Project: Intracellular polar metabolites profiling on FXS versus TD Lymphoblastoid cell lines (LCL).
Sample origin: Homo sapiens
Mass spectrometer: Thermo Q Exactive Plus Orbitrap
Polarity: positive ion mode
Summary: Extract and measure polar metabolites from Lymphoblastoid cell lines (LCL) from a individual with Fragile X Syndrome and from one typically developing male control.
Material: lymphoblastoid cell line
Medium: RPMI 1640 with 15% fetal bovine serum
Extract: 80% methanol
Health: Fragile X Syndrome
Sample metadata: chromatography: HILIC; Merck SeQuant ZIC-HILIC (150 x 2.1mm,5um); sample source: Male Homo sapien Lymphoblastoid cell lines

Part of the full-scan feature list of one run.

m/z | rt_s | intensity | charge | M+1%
206.147 | 7 | 4.2e4 | - | -
169.122 | 7 | 3.2e4 | - | -
116.053 | 9 | 3.3e4 | - | -
202.107 | 9 | 2.8e4 | - | -
223.033 | 10 | 4.4e4 | - | -
105.045 | 10 | 4.2e4 | - | -
124.112 | 10 | 4.0e4 | - | -
154.990 | 13 | 8.2e4 | - | -
200.128 | 13 | 3.4e4 | - | -
104.117 | 15 | 1.8e5 | - | -
225.196 | 15 | 4.5e4 | - | -
114.055 | 15 | 4.4e4 | - | -
204.179 | 15 | 3.6e4 | - | -
204.051 | 15 | 2.9e4 | - | -
405.199 | 16 | 4.6e4 | - | -
86.094 | 17 | 9.5e4 | - | -
137.071 | 17 | 5.7e4 | - | -
157.079 | 17 | 4.8e4 | - | -
102.095 | 17 | 4.2e4 | - | -
86.105 | 17 | 3.7e4 | - | -
86.072 | 17 | 3.3e4 | - | -
220.040 | 19 | 1.9e5 | - | -
243.185 | 19 | 1.9e5 | - | -
105.104 | 19 | 1.9e5 | - | -
154.053 | 19 | 1.2e5 | - | -
144.977 | 19 | 6.4e4 | - | -
222.149 | 19 | 4.7e4 | - | -
380.336 | 19 | 3.6e4 | - | -
365.157 | 19 | 3.4e4 | - | -
211.169 | 19 | 3.3e4 | - | -
98.080 | 19 | 2.8e4 | - | -
644.494 | 20 | 3.5e4 | - | -
237.169 | 22 | 2.9e4 | - | -
203.062 | 23 | 3.4e4 | - | -
146.060 | 23 | 3.4e4 | - | -
443.232 | 23 | 3.2e4 | - | -
571.461 | 23 | 3.1e4 | - | -
206.117 | 23 | 3.1e4 | - | -
409.183 | 23 | 2.7e4 | - | -
164.082 | 23 | 2.4e4 | - | -
188.143 | 25 | 2.8e4 | - | -
104.122 | 26 | 4.4e4 | - | -
143.082 | 28 | 3.9e4 | - | -
211.180 | 28 | 2.9e4 | - | -
169.122 | 28 | 2.7e4 | - | -
153.066 | 29 | 3.2e4 | - | -
94.046 | 30 | 4.0e4 | - | -
192.102 | 32 | 3.3e4 | - | -
89.060 | 33 | 4.8e4 | - | -
182.048 | 33 | 4.6e4 | - | -
168.946 | 33 | 4.4e4 | - | -
124.112 | 33 | 4.3e4 | - | -
105.045 | 33 | 4.3e4 | - | -
476.306 | 33 | 3.4e4 | - | -
105.070 | 33 | 3.0e4 | - | -
83.086 | 33 | 3.0e4 | - | -
173.078 | 35 | 9.7e4 | - | -
188.107 | 35 | 3.4e4 | - | -
168.066 | 35 | 3.3e4 | - | -
172.146 | 35 | 3.1e4 | - | -
209.154 | 35 | 3.0e4 | - | -
213.094 | 35 | 2.8e4 | - | -
164.070 | 35 | 2.2e4 | - | -
105.954 | 36 | 8.4e4 | - | -
130.154 | 36 | 4.8e4 | - | -
156.102 | 36 | 4.7e4 | - | -
133.086 | 36 | 4.4e4 | - | -
154.050 | 36 | 3.2e4 | - | -
262.180 | 36 | 2.2e4 | - | -
212.033 | 38 | 3.1e4 | - | -
234.149 | 38 | 2.6e4 | - | -
105.104 | 39 | 2.3e5 | - | -
149.074 | 39 | 1.3e5 | - | -
173.136 | 39 | 4.0e4 | - | -
214.099 | 39 | 3.9e4 | - | -
131.156 | 39 | 3.6e4 | - | -
702.536 | 39 | 3.0e4 | - | -
165.139 | 39 | 3.0e4 | - | -
202.123 | 39 | 2.8e4 | - | -
116.119 | 41 | 7.7e4 | - | -
191.150 | 41 | 6.9e4 | - | -
87.103 | 41 | 6.0e4 | - | -
140.143 | 41 | 4.9e4 | - | -
256.263 | 41 | 3.7e4 | - | -
327.381 | 41 | 2.8e4 | - | -
105.074 | 42 | 2.8e4 | - | -
160.116 | 44 | 3.7e4 | - | -
130.164 | 45 | 4.0e4 | - | -
223.180 | 45 | 3.1e4 | - | -
262.144 | 45 | 2.7e4 | - | -
117.066 | 45 | 2.3e4 | - | -
105.045 | 46 | 4.5e4 | - | -
132.089 | 46 | 3.9e4 | - | -
119.086 | 48 | 9.8e4 | - | -
155.106 | 48 | 3.1e4 | - | -
182.118 | 49 | 4.6e4 | - | -
203.183 | 49 | 3.8e4 | - | -
237.127 | 49 | 3.5e4 | - | -
209.153 | 49 | 2.8e4 | - | -
186.112 | 52 | 4.4e4 | - | -
